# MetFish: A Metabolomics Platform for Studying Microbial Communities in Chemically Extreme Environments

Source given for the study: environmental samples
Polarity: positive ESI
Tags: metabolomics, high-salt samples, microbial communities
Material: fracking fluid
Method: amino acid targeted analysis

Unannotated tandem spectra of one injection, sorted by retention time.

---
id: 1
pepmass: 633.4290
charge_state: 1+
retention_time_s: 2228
masses: [55.084,60.046,89.060,124.983,127.016,128.144,171.104,172.077,212.180,363.211,364.213]
heights: [28,35,40,27,30,123,35,123,26,1000,136]

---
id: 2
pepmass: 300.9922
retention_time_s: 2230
masses: [57.071,69.071,71.086,81.070,83.086,85.102,95.086,97.102,109.102,111.117,123.117,165.978,167.994,174.092,203.094,235.067,240.233,241.236,300.993]
heights: [49,41,23,35,38,20,42,36,29,22,26,73,34,21,34,42,1000,84,946]

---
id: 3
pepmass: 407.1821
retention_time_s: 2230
masses: [57.071,89.060,128.143,133.086,172.076,174.014,175.021,190.068,203.040,204.048,218.064,219.071,220.075,235.048,363.211,365.209,366.211]
heights: [42,84,41,31,47,505,110,29,73,35,1000,429,30,58,299,102,38]

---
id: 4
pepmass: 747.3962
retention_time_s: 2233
masses: [128.144,172.076,174.092,186.092,363.211,364.213,365.210,385.193,386.196]
heights: [31,35,23,81,408,294,101,1000,120]

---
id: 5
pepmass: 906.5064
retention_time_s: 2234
masses: [128.144,170.097,171.105,186.092,187.095,319.149,362.202,363.210]
heights: [89,28,128,1000,126,26,105,51]

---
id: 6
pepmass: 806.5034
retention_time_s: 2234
masses: [128.143,133.086,151.097,347.316,363.210,364.214]
heights: [24,67,232,201,1000,144]

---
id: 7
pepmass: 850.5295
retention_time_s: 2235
masses: [133.086,151.096,177.112,186.091,195.123,363.211,364.214,391.342,392.347,487.729]
heights: [384,79,103,93,820,840,107,1000,110,60]

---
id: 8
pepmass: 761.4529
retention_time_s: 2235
masses: [125.868,126.056,129.959,132.033,144.066,199.074,217.977,322.236,363.211,364.213,365.208,621.799,622.993,645.841,736.174]
heights: [27,34,29,27,194,32,31,116,1000,141,38,29,29,28,31]

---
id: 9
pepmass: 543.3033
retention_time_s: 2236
masses: [128.144,170.097,171.105,174.092,186.092,187.095,234.059,325.161,362.203]
heights: [90,47,134,56,1000,104,47,57,46]

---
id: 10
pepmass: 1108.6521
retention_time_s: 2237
masses: [172.076,186.091,363.211,364.215,385.193,385.242,564.287]
heights: [84,27,1000,226,832,28,22]

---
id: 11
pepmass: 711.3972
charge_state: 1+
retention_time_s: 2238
masses: [128.144,157.089,171.104,172.076,363.211,364.214]
heights: [89,32,34,115,1000,118]

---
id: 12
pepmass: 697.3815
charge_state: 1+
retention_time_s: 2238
masses: [89.060,128.144,157.089,171.105,172.076,186.092,363.210,364.213]
heights: [24,156,26,29,181,30,1000,117]

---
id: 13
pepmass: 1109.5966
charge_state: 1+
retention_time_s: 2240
masses: [172.076,191.168,203.008,363.211,364.213,385.192,386.196,465.259,744.567,776.595,913.902]
heights: [40,39,36,501,207,1000,49,40,41,42,43]

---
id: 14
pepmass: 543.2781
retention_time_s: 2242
masses: [130.159,146.096,170.097,171.104,174.092,175.096,186.092,190.126,202.087,234.059,235.061,310.136,311.295,324.158,325.162,326.165]
heights: [21,31,231,84,416,34,276,75,152,472,59,21,20,24,1000,92]

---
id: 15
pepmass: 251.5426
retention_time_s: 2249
masses: [170.097,171.104,236.062,237.062,243.027]
heights: [32,67,1000,142,36]

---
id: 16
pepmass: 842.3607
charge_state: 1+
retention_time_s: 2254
masses: [61.934,64.890,73.048,91.058,167.056,220.145,223.064,225.043,248.987,281.052,285.011,297.082,299.063,300.062,355.071,363.212,673.847]
heights: [42,54,58,52,92,45,865,250,39,68,105,110,1000,83,196,68,58]

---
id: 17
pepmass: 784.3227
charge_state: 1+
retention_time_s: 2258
masses: [57.071,71.999,72.045,84.081,89.912,131.049,146.097,156.139,160.075,170.096,174.092,175.094,184.077,186.091,187.063,197.108,202.087,234.059,309.789,315.114,317.132,318.135]
heights: [44,24,28,23,20,27,28,35,28,140,547,27,25,80,30,30,159,385,21,20,1000,102]

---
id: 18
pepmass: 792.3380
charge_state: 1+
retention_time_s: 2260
masses: [57.071,63.096,146.096,156.138,159.068,170.096,174.092,175.095,184.076,186.092,199.108,202.086,234.059,323.146,324.147,343.237,407.710,585.955]
heights: [104,31,42,32,26,353,758,40,32,40,54,141,465,1000,48,28,28,30]

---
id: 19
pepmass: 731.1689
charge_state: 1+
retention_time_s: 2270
masses: [57.071,100.076,156.138,377.079,378.082]
heights: [278,26,173,1000,85]

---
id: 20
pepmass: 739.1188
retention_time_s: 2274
masses: [116.053,172.116,173.119,401.024,402.025]
heights: [337,1000,51,154,21]

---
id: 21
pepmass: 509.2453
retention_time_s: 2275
masses: [71.086,85.102,89.060,95.086,133.171,151.094,155.108,206.104,207.054,233.071,261.090,271.198,276.114,315.223,341.237,359.248,374.068,385.263,386.268,391.185,403.274,427.274,429.290,430.292,447.299,509.246]
heights: [15,14,20,18,12,13,14,31,13,23,24,13,12,24,61,66,13,190,54,12,74,18,579,105,19,1000]

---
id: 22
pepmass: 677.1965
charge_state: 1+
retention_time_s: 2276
masses: [57.071,59.991,63.989,116.053,172.116,242.724,307.879,472.072,522.215,531.025]
heights: [406,172,36,754,1000,41,42,44,44,43]

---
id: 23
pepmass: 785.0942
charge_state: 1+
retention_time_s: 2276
masses: [57.071,59.991,116.053,118.049,172.116,173.120,174.111,317.132]
heights: [387,192,955,35,1000,100,22,40]

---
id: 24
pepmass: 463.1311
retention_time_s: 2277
masses: [71.086,73.047,76.888,91.058,95.086,96.983,97.102,142.860,149.044,167.056,171.103,172.115,185.114,201.860,223.064,224.065,225.043,227.022,229.059,281.052,285.010,299.062,300.063,315.220,316.224,341.237,342.245,355.071,359.030,359.250,360.252,421.194,422.195,423.189]
heights: [37,46,25,195,38,31,33,22,41,166,23,37,41,27,667,53,461,32,30,114,188,1000,177,47,29,138,37,115,34,219,95,542,121,35]

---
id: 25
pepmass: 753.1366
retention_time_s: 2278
masses: [116.053,128.144,133.086,135.176,156.139,172.115,177.794,227.201,229.973,300.289,311.297,315.664,355.096,398.242,399.251,415.042,416.045,421.195,510.247,610.702,646.464]
heights: [588,63,115,49,1000,715,48,57,81,55,65,56,269,359,68,971,61,113,103,57,51]

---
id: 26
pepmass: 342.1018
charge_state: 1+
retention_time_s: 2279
masses: [53.003,57.071,58.074,59.991,61.987,71.086,95.086,99.008,109.102,116.053,117.057,118.049,119.053,172.076,172.116,173.119,174.111,175.115,240.233,326.167]
heights: [26,958,123,279,173,42,32,32,33,1000,159,515,58,39,474,147,241,46,77,58]

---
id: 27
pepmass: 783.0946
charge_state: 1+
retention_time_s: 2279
masses: [57.071,59.991,116.053,172.116]
heights: [245,138,737,1000]

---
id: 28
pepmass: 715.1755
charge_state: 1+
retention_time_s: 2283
masses: [57.071,116.053,156.138,172.116,377.079,378.082]
heights: [327,105,144,114,1000,98]

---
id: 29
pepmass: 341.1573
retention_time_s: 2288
masses: [57.071,58.074,59.991,61.987,116.053,117.057,118.049,172.116,173.119,174.111,299.191,317.201,341.157]
heights: [640,81,246,57,1000,182,341,615,205,223,25,26,100]

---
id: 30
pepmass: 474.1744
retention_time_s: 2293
masses: [71.086,89.060,131.049,133.065,146.096,159.068,170.036,170.096,171.102,174.092,186.091,202.087,203.092,234.060,262.054,307.110,363.172]
heights: [45,164,50,50,161,44,34,376,42,1000,65,181,78,318,53,57,60]
